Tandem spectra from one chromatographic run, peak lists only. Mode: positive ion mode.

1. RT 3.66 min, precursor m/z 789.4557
strong (>30%): 789.4567
medium (5-30%): 387.0818 579.1624
weak (<5%): 325.0807 343.0923 369.0704 388.0859 388.8992 484.9947 535.1718 580.1675 581.1696 786.4204

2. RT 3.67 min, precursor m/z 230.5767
strong (>30%): 105.0362 179.0057 197.0165 215.0273
medium (5-30%): 77.0406 95.0511 106.0391 117.0040 149.0629 160.9946 163.0316 198.0200 216.0308
weak (<5%): 145.0206 180.0089 181.0422

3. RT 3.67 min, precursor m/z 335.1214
strong (>30%): 105.0357 197.0165 215.0272 230.0752 267.0596 285.0703
medium (5-30%): 106.0391 145.0204 149.0630 160.9948 163.0314 179.0055 181.0422 207.0585 225.0694 249.0488 286.0735
weak (<5%): 231.0782 268.0626

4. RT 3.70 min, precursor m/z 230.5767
strong (>30%): 105.0362 149.0629 179.0057 197.0165 215.0274
medium (5-30%): 77.0406 95.0513 106.0396 117.0033 160.9946 163.0310 198.0202 216.0309
weak (<5%): 100.9936 145.0203 180.0087 181.0418

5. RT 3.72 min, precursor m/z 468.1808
strong (>30%): 105.0353 258.0890 267.0944 282.1078 363.1346
medium (5-30%): 149.0629 159.0001 177.0107 177.0597 179.0063 186.0663 195.0715 197.0162 199.0791 206.0567 211.0789 213.0721 213.0944 215.0269 215.0615 223.0795 228.0766 233.0816 237.0884 249.0833 263.1295 267.0601 273.1018 279.1439 281.0756 285.0696 297.1536 309.0708 353.1131 364.1383 371.1234

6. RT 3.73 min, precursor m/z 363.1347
strong (>30%): 98.9773 105.0356 158.9997 163.0327 177.0105 177.0607 179.0062 186.0663 195.0724 197.0163 199.0781 211.0804 215.0270 223.0793 228.0765 237.0923 267.0602 279.1427 285.0695 353.1140
medium (5-30%): 116.9876 149.0644 160.9949 181.0469 207.0773 213.0951 215.0619 225.0959 258.0904 267.0953 273.1012 281.0750 297.1534 335.1018 349.2030 354.1152

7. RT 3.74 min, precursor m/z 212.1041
strong (>30%): 105.0359 149.0628
medium (5-30%): 77.0406 95.0512 106.0392 150.0661

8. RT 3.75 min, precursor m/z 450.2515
strong (>30%): 450.2522
medium (5-30%): 89.0616 133.0880 447.2428 447.7446 448.2454
weak (<5%): 105.0358 144.0808 151.0416 161.0699 166.0904 177.1160 181.0458 196.0884 197.0177 207.0586 218.1038 221.1413 233.0775 240.1168 247.0932 251.0847 277.1022 283.0890 301.1018 363.1348 365.1540 425.2315 425.7344 433.2294 435.2282 435.2759 448.7442

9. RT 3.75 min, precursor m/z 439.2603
strong (>30%): 233.0827
medium (5-30%): 89.0613 133.0887 177.1161 231.1035 301.1009 437.2591

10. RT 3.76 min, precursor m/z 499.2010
strong (>30%): 151.0421 499.2014
medium (5-30%): 152.0453 153.0574 169.0526 185.0845 289.1465 295.0876
weak (<5%): 233.0831 291.1599 301.1009 313.1005 497.2495 497.2817

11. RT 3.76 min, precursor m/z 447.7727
strong (>30%): 89.0616 133.0884 177.1157 233.0830 235.0885 251.0847 277.1006 445.2346 446.2533
medium (5-30%): 105.0351 144.0811 149.0632 151.0411 163.1153 166.0911 180.1089 196.0847 207.0593 218.1069 221.1433 229.0799 234.0873 240.1187 247.0874 259.0900 259.1222 262.1313 265.1100 275.0821 283.0924 289.1063 301.1031 303.1095 321.1249 425.2318 425.7267

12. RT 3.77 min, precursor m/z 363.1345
strong (>30%): 105.0357 149.0657 151.0428 163.0780 181.0544 195.0707 223.0960 229.0803 247.0872 249.1545 251.1286 257.1126 259.0873 277.1002 285.0721 301.1005 319.0862 347.0771 349.2102 361.1687 361.2037
medium (5-30%): 107.0531 163.0323 165.0935 197.0145 199.0708 215.0278 235.0912 243.1094 267.0606 283.0918 315.1194 329.0684 337.0977 345.1483 345.2192

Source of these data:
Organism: Homo sapiens
Instrument: impact
This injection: method: C18 reverse phase, positive ESI, Bruker Maxis Impact; extract: methanol-water (1:1); material: feces; clinical group: healthy
Study: SEED Grants - - Fecal
Tags: GNPS, SEED Grants, Metabolomics, Fecal
